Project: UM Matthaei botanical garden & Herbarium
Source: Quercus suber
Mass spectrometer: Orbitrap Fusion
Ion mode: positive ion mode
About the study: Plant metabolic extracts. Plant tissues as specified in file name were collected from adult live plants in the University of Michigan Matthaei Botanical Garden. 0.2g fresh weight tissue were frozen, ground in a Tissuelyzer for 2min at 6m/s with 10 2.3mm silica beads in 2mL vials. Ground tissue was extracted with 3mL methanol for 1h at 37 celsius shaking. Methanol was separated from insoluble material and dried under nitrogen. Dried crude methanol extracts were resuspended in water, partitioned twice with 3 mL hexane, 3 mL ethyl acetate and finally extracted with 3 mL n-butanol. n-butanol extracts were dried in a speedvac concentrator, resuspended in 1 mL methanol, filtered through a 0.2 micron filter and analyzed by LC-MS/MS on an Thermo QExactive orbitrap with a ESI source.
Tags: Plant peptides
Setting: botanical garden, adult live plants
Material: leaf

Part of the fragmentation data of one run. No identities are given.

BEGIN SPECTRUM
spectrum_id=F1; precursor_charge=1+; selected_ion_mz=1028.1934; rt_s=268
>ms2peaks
(109.0286, 4%);
(127.0390, 8%);
(153.0181, 63%);
(277.0340, 100%);
(297.0609, 4%);
(303.0132, 32%);
(315.0717, 5%);
(321.0234, 3%);
(385.0544, 3%);
(617.0776, 4%)
END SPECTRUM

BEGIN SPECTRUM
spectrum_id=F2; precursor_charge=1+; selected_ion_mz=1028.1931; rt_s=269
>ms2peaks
(109.0286, 4%);
(127.0390, 8%);
(153.0181, 66%);
(259.0238, 3%);
(277.0340, 100%);
(297.0602, 4%);
(303.0132, 33%);
(315.0709, 4%);
(321.0234, 3%);
(617.0776, 4%)
END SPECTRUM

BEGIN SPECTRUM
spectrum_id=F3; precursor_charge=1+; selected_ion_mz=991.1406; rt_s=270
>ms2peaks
(277.0340, 74%);
(303.0134, 56%);
(437.0121, 30%);
(439.0291, 100%);
(469.0396, 53%);
(493.0393, 29%);
(495.0193, 65%);
(505.0401, 68%);
(517.0406, 58%);
(535.0498, 55%)
END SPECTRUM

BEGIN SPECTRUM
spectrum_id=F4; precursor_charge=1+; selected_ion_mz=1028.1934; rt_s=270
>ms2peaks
(81.0337, 3%);
(109.0290, 3%);
(127.0390, 9%);
(153.0181, 59%);
(243.8235, 2%);
(277.0340, 100%);
(297.0606, 3%);
(303.0131, 31%);
(315.0718, 4%);
(617.0777, 3%)
END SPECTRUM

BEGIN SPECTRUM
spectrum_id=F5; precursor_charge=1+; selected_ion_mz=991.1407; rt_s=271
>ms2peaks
(277.0339, 70%);
(303.0132, 57%);
(437.0121, 34%);
(439.0290, 100%);
(455.0238, 34%);
(469.0400, 53%);
(495.0186, 71%);
(505.0396, 73%);
(517.0399, 64%);
(535.0503, 55%)
END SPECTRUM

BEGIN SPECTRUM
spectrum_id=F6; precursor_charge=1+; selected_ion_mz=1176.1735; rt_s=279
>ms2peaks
(195.0293, 5%);
(303.0132, 11%);
(427.0301, 6%);
(449.0120, 4%);
(453.0089, 21%);
(469.0405, 3%);
(477.0079, 6%);
(495.0191, 100%);
(527.0805, 3%);
(597.0507, 22%)
END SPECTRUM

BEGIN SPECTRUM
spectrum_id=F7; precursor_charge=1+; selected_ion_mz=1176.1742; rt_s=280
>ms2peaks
(195.0285, 6%);
(303.0129, 12%);
(427.0310, 5%);
(449.0126, 4%);
(453.0078, 26%);
(469.0400, 5%);
(495.0195, 100%);
(527.0795, 4%);
(597.0493, 24%);
(1050.5071, 4%)
END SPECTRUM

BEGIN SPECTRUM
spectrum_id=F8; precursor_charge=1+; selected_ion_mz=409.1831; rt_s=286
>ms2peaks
(177.0068, 4%);
(191.0211, 3%);
(241.7943, 3%);
(260.0340, 2%);
(285.1434, 4%);
(294.1469, 15%);
(303.1537, 14%);
(315.1525, 3%);
(319.8329, 2%);
(409.1832, 100%)
END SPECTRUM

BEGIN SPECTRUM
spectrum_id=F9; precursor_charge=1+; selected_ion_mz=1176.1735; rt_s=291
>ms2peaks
(303.0146, 6%);
(427.0282, 30%);
(453.0084, 90%);
(469.0419, 14%);
(471.0171, 12%);
(495.0189, 100%);
(527.0823, 8%);
(573.0535, 15%);
(597.0517, 6%);
(747.1964, 6%)
END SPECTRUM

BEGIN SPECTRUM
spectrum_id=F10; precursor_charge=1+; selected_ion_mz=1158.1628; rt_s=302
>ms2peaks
(427.0291, 26%);
(437.0155, 17%);
(439.0289, 37%);
(453.0072, 100%);
(469.0394, 23%);
(493.0416, 13%);
(495.0185, 55%);
(505.0408, 30%);
(517.0386, 25%);
(535.0498, 27%)
END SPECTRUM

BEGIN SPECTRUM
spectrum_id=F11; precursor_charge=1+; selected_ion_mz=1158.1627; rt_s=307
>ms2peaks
(427.0303, 32%);
(439.0291, 50%);
(453.0079, 100%);
(455.0264, 13%);
(469.0400, 28%);
(493.0445, 12%);
(495.0178, 65%);
(505.0385, 25%);
(517.0410, 41%);
(535.0494, 33%)
END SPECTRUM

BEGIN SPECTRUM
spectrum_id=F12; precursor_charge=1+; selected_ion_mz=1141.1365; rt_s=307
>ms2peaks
(427.0301, 37%);
(439.0296, 33%);
(453.0078, 100%);
(455.0234, 17%);
(469.0403, 16%);
(493.0378, 12%);
(495.0172, 39%);
(505.0427, 30%);
(517.0422, 38%);
(535.0493, 24%)
END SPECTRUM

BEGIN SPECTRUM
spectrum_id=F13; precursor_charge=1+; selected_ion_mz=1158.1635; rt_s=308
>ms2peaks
(427.0310, 38%);
(439.0273, 49%);
(453.0086, 100%);
(455.0239, 18%);
(469.0411, 32%);
(493.0379, 15%);
(495.0177, 74%);
(505.0404, 26%);
(517.0394, 47%);
(535.0508, 41%)
END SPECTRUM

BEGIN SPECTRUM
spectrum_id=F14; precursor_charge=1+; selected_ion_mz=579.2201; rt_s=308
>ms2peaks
(127.0391, 13%);
(337.3683, 14%);
(337.4048, 7%);
(340.2340, 7%);
(409.0918, 7%);
(476.0515, 7%);
(572.8756, 7%);
(579.2202, 100%)
END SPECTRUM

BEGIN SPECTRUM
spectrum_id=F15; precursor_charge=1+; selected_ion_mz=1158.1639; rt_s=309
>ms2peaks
(427.0289, 44%);
(437.0140, 21%);
(439.0284, 52%);
(453.0075, 100%);
(455.0235, 18%);
(469.0398, 34%);
(495.0182, 64%);
(505.0406, 25%);
(517.0403, 53%);
(535.0514, 52%)
END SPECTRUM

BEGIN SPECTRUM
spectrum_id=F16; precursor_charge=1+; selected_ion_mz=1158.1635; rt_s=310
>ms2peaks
(427.0295, 30%);
(437.0127, 13%);
(439.0293, 42%);
(453.0077, 100%);
(455.0238, 15%);
(469.0398, 25%);
(495.0190, 56%);
(505.0399, 25%);
(517.0402, 32%);
(535.0509, 36%)
END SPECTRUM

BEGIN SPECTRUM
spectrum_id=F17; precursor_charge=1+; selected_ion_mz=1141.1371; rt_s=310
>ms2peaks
(427.0292, 31%);
(437.0132, 14%);
(439.0291, 37%);
(453.0078, 100%);
(455.0243, 11%);
(469.0394, 16%);
(495.0183, 36%);
(505.0397, 25%);
(517.0397, 31%);
(535.0503, 23%)
END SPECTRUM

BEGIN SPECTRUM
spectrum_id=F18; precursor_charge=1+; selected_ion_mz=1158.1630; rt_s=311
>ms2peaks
(427.0293, 28%);
(437.0128, 13%);
(439.0293, 43%);
(453.0081, 100%);
(455.0243, 15%);
(469.0400, 25%);
(495.0188, 57%);
(505.0396, 28%);
(517.0399, 29%);
(535.0507, 31%)
END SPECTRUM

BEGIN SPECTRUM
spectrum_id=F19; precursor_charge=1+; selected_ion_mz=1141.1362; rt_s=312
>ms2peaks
(427.0291, 30%);
(437.0128, 12%);
(439.0290, 36%);
(453.0080, 100%);
(455.0242, 11%);
(469.0399, 16%);
(495.0188, 35%);
(505.0397, 24%);
(517.0399, 26%);
(535.0502, 22%)
END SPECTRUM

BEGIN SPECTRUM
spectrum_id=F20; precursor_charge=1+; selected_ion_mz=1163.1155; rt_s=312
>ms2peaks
(474.9895, 16%);
(493.0005, 18%);
(511.0134, 21%);
(517.0026, 19%);
(535.0073, 19%);
(579.0403, 9%);
(595.0323, 9%);
(1071.0271, 9%);
(1089.0442, 100%);
(1163.1171, 96%)
END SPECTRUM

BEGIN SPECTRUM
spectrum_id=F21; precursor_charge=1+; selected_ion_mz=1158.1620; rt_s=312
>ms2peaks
(427.0292, 27%);
(437.0125, 12%);
(439.0290, 41%);
(453.0079, 100%);
(455.0238, 13%);
(469.0397, 23%);
(495.0189, 54%);
(505.0399, 27%);
(517.0397, 29%);
(535.0502, 33%)
END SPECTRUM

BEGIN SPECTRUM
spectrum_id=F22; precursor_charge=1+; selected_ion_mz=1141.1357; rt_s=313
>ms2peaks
(427.0292, 31%);
(437.0126, 14%);
(439.0291, 38%);
(453.0079, 100%);
(469.0401, 16%);
(471.0240, 12%);
(495.0186, 34%);
(505.0398, 25%);
(517.0395, 26%);
(535.0502, 25%)
END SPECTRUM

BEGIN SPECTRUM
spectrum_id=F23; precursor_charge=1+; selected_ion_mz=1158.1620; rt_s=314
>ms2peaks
(427.0295, 26%);
(439.0290, 46%);
(453.0079, 100%);
(455.0240, 16%);
(469.0400, 28%);
(495.0186, 60%);
(505.0396, 29%);
(517.0396, 32%);
(535.0509, 29%);
(597.0490, 13%)
END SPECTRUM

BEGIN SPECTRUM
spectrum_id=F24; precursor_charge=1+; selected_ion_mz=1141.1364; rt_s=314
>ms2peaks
(427.0284, 30%);
(437.0137, 12%);
(439.0285, 38%);
(453.0079, 100%);
(455.0225, 11%);
(469.0396, 17%);
(495.0185, 33%);
(505.0409, 23%);
(517.0403, 25%);
(535.0491, 23%)
END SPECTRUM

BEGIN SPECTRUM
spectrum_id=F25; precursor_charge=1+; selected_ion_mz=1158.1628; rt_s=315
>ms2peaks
(427.0299, 27%);
(439.0287, 48%);
(453.0080, 100%);
(455.0216, 14%);
(469.0401, 33%);
(495.0189, 69%);
(505.0391, 36%);
(517.0405, 32%);
(535.0519, 34%);
(597.0493, 13%)
END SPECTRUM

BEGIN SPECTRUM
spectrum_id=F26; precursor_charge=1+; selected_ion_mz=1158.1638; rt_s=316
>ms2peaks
(427.0288, 43%);
(439.0298, 73%);
(453.0072, 95%);
(455.0235, 25%);
(469.0402, 40%);
(493.0398, 19%);
(495.0190, 100%);
(505.0397, 55%);
(517.0411, 47%);
(535.0509, 63%)
END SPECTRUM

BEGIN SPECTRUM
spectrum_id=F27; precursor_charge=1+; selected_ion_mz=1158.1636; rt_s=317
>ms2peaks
(427.0301, 45%);
(439.0292, 89%);
(453.0077, 83%);
(455.0247, 23%);
(469.0403, 47%);
(493.0385, 23%);
(495.0199, 100%);
(505.0401, 62%);
(517.0394, 60%);
(535.0502, 70%)
END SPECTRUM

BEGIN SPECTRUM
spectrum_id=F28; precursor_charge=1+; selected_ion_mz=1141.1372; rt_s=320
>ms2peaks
(193.0130, 4%);
(195.0285, 8%);
(303.0139, 16%);
(337.3766, 5%);
(427.0307, 12%);
(451.0265, 4%);
(453.0085, 36%);
(477.0082, 10%);
(495.0189, 100%);
(597.0507, 16%)
END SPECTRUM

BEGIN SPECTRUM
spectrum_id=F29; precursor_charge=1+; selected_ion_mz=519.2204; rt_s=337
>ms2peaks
(60.0716, 1%);
(99.1067, 1%);
(205.0469, 21%);
(266.0756, 17%);
(267.0831, 3%);
(519.2201, 100%)
END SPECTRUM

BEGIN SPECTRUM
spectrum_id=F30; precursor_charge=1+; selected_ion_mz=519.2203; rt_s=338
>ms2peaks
(110.1108, 1%);
(203.0673, 1%);
(205.0470, 25%);
(266.0760, 19%);
(266.1042, 1%);
(267.0830, 3%);
(519.2198, 100%)
END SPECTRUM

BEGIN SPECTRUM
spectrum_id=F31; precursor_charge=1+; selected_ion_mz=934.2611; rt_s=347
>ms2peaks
(81.0341, 2%);
(127.0391, 11%);
(153.0182, 100%);
(277.0341, 57%);
(279.0496, 4%);
(297.0618, 2%);
(303.0146, 16%);
(467.0789, 7%);
(769.0879, 12%);
(777.7386, 3%)
END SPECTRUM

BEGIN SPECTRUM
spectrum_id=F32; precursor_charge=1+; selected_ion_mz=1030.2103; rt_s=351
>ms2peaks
(109.0288, 4%);
(127.0390, 17%);
(153.0182, 100%);
(205.0491, 7%);
(221.0089, 4%);
(233.0430, 16%);
(261.0390, 20%);
(277.0704, 6%);
(337.4058, 6%);
(843.1623, 7%)
END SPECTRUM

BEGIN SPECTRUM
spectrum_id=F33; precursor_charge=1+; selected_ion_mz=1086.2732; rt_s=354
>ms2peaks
(127.0391, 10%);
(153.0182, 100%);
(261.0392, 4%);
(277.0339, 42%);
(279.0496, 6%);
(303.0135, 4%);
(449.0697, 3%);
(619.0953, 4%);
(995.1769, 2%);
(1038.6924, 2%)
END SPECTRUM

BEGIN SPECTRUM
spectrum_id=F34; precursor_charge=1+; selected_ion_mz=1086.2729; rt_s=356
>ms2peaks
(127.0393, 11%);
(153.0181, 100%);
(261.0385, 4%);
(265.9498, 3%);
(277.0342, 40%);
(279.0493, 7%);
(303.0140, 5%);
(397.8801, 3%);
(449.0721, 4%);
(619.0931, 4%)
END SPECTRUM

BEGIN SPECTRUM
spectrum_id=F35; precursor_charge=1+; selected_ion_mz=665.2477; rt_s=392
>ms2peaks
(239.0587, 13%);
(257.0695, 20%);
(293.0689, 15%);
(307.0855, 16%);
(309.1007, 11%);
(385.1169, 100%);
(403.1272, 12%);
(619.2414, 42%);
(637.2490, 15%);
(665.2415, 26%)
END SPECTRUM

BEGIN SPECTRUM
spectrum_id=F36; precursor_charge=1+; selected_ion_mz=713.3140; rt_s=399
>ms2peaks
(81.1049, 7%);
(205.0466, 49%);
(337.4163, 15%);
(415.0924, 8%);
(531.6440, 8%);
(563.9282, 8%);
(647.8994, 8%);
(713.3120, 100%)
END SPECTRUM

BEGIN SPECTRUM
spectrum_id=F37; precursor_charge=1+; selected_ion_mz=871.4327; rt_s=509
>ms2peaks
(313.2733, 63%);
(333.1503, 100%);
(335.2569, 43%);
(354.9778, 24%);
(372.9884, 53%);
(592.2681, 18%);
(593.2759, 23%);
(611.2181, 53%);
(615.1951, 22%);
(633.2029, 30%)
END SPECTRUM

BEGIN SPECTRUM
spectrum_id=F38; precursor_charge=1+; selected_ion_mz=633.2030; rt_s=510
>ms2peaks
(198.9688, 13%);
(262.9301, 13%);
(298.9519, 18%);
(333.1514, 100%);
(335.2575, 51%);
(336.9677, 15%);
(354.9779, 17%);
(372.9879, 69%);
(407.1876, 33%);
(615.1882, 22%)
END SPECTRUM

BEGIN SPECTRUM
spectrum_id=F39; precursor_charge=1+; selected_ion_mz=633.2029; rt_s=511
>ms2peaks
(198.9686, 12%);
(298.9517, 18%);
(312.9666, 10%);
(333.1506, 100%);
(335.2569, 52%);
(354.9757, 19%);
(372.9883, 62%);
(407.1878, 33%);
(615.1873, 15%);
(633.2072, 14%)
END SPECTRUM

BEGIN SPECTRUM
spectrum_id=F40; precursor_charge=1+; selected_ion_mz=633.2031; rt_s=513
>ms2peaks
(198.9685, 17%);
(298.9513, 20%);
(333.1509, 100%);
(335.2580, 64%);
(336.9681, 13%);
(354.9772, 18%);
(372.9885, 70%);
(407.1864, 38%);
(615.1927, 30%);
(633.2040, 14%)
END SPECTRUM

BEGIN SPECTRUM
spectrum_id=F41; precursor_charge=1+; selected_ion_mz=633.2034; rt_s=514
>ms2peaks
(198.9689, 12%);
(262.9296, 10%);
(298.9516, 19%);
(333.1511, 100%);
(335.2576, 49%);
(354.9779, 19%);
(372.9874, 63%);
(407.1865, 25%);
(615.1899, 20%);
(633.2038, 9%)
END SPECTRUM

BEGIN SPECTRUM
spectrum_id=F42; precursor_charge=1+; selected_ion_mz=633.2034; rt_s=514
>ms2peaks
(198.9676, 9%);
(230.9940, 9%);
(298.9516, 24%);
(333.1510, 100%);
(335.2577, 59%);
(336.9663, 18%);
(354.9788, 22%);
(372.9879, 69%);
(407.1881, 31%);
(615.1912, 22%)
END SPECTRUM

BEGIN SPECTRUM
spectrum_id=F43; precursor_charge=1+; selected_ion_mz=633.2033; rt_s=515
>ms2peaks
(198.9685, 12%);
(298.9524, 23%);
(333.1510, 100%);
(335.2578, 55%);
(336.9673, 16%);
(354.9784, 28%);
(372.9886, 66%);
(407.1853, 38%);
(615.1924, 23%);
(633.2116, 16%)
END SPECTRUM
